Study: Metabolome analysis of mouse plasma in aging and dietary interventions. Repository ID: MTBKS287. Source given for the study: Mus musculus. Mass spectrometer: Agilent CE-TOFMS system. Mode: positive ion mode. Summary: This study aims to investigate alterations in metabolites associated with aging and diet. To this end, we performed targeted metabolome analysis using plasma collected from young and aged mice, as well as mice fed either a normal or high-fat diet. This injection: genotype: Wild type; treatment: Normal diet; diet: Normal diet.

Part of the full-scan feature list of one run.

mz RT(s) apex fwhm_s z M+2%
106.050 936 1.3e5 6 - -
65.323 937 5.9e4 9 - -
118.086 943 3.1e5 5 1 -
65.799 943 1.2e4 5 - -
65.373 946 4.6e4 7 - -
65.869 949 1.1e4 5 - -
65.968 950 9.1e3 5 - -
66.160 954 1.3e4 11 - -
55.037 958 1.0e4 9 - -
65.869 961 1.1e4 5 - -
132.103 962 1.4e5 5 1 -
276.217 964 5.3e4 6 1 3
66.160 970 1.3e4 7 - -
132.103 972 2.2e5 5 1 1
276.217 974 1.5e5 7 1 2
65.373 978 4.5e4 12 - -
65.514 980 2.6e4 13 - -
66.160 982 1.3e4 6 - -
133.060 984 4.2e4 7 - -
316.215 986 2.6e4 6 - -
55.037 986 1.0e4 4 - -
120.067 989 1.3e5 5 1 -
65.977 993 9.4e3 3 - -
65.841 998 1.1e4 5 - -
65.930 1000 9.6e3 7 - -
55.037 1002 1.1e4 15 - -
65.514 1008 2.5e4 7 - -
150.060 1010 6.2e4 6 - -
151.051 1010 1.4e4 6 - -
147.076 1012 5.6e5 6 - -
55.037 1014 1.0e4 4 - -
55.037 1018 9.8e3 3 - -
116.071 1019 1.2e5 6 - -
117.086 1019 1.3e4 6 - -
65.544 1021 2.6e4 5 - -
66.160 1025 1.3e4 5 - -
148.062 1031 3.8e4 6 - -
65.373 1032 4.5e4 6 - -
55.037 1032 1.0e4 9 - -
65.398 1035 3.7e4 7 - -
